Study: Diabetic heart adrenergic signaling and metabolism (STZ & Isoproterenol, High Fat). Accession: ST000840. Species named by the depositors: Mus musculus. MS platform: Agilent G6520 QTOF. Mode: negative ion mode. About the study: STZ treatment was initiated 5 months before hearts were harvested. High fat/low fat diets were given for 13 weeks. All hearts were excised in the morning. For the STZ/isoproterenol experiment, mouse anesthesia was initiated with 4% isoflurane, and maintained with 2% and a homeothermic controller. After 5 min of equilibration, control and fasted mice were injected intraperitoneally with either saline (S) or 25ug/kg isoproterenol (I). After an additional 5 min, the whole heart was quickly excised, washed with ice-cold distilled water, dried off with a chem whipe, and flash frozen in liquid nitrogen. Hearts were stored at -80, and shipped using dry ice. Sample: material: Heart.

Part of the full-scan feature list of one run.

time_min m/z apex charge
0.12 327.029 1.2e3 -
0.24 136.933 1.3e3 -
0.24 235.001 7.3e2 -
0.32 195.813 1.1e3 -
0.34 465.147 8.7e2 -
0.35 312.907 7.3e2 -
0.39 272.882 1.0e3 -
0.42 339.036 6.8e2 -
0.44 1010.002 7.1e2 -
0.45 162.840 8.2e2 -
0.45 316.881 8.0e2 -
0.47 286.103 7.4e2 -
0.49 327.029 8.7e2 -
0.50 209.072 7.6e2 -
0.52 465.137 1.1e3 -
0.55 312.913 8.2e2 -
0.57 332.271 9.0e2 -
0.57 134.972 6.8e2 -
0.62 330.922 7.5e2 -
0.69 198.956 8.0e2 -
0.69 291.092 8.0e2 -
0.72 193.055 1.2e3 -
0.74 327.029 9.6e2 -
0.74 263.007 7.0e2 -
0.75 235.000 9.1e2 -
0.79 345.089 1.4e3 -
0.79 272.103 7.9e2 -
0.80 336.899 7.6e2 -
0.80 288.908 7.2e2 -
0.85 465.146 1.1e3 -
0.87 984.997 8.9e2 -
0.88 248.975 1.5e3 -
0.90 265.030 8.3e2 -
0.93 636.212 1.2e3 -
0.93 327.032 9.3e2 -
0.95 422.233 8.1e2 -
0.95 600.234 7.1e2 -
0.97 465.132 1.2e3 -
0.98 345.094 1.1e3 -
1.02 327.029 9.8e2 -
1.03 465.142 1.2e3 -
1.03 272.106 9.6e2 -
1.05 176.983 9.4e2 -
1.05 332.273 8.3e2 -
1.08 444.142 8.3e2 -
1.10 326.036 6.9e2 -
1.12 209.068 7.6e2 -
1.12 265.147 7.2e2 -
1.13 407.156 7.9e2 -
1.13 173.958 7.0e2 -
1.17 257.927 8.5e2 -
1.18 345.095 1.0e3 -
1.20 235.003 7.1e2 -
1.22 422.231 7.2e2 -
1.22 134.973 7.0e2 -
1.23 345.089 1.3e3 -
1.23 174.060 9.7e2 -
1.23 330.924 9.1e2 -
1.27 195.906 1.0e3 -
1.27 265.031 7.0e2 -
1.30 111.001 8.0e2 -
1.33 195.909 8.8e2 -
1.33 330.920 7.8e2 -
1.35 272.882 1.0e3 -
1.38 209.072 8.2e2 -
1.38 369.244 7.4e2 -
1.40 209.069 9.1e2 -
1.40 329.096 8.4e2 -
1.40 257.923 7.5e2 -
1.43 198.956 9.1e2 -
1.47 152.941 7.1e2 -
1.48 392.292 1.4e3 -
1.48 196.905 9.7e2 -
1.48 329.288 8.1e2 -
1.50 135.894 1.3e3 -
1.50 312.907 7.0e2 -
1.51 327.032 8.3e2 1
1.53 984.996 6.9e2 -
1.55 444.136 9.8e2 -
1.55 600.239 7.6e2 -
1.55 316.882 7.0e2 -
1.56 621.316 7.2e2 -
1.58 199.806 8.8e2 -
1.60 234.999 7.3e2 -
1.61 727.359 1.3e3 -
1.61 192.071 1.3e3 -
1.61 414.255 1.2e3 -
1.61 729.359 1.1e3 -
1.61 618.334 1.1e3 -
1.61 677.351 1.0e3 -
1.61 476.239 1.0e3 -
1.61 644.355 9.6e2 -
1.61 705.355 9.5e2 -
1.61 695.348 9.1e2 -
1.61 561.305 9.0e2 -
1.61 498.258 8.4e2 -
1.61 577.284 8.1e2 -
1.61 138.943 7.6e2 -
1.61 811.411 7.3e2 -
1.63 699.372 1.5e3 1
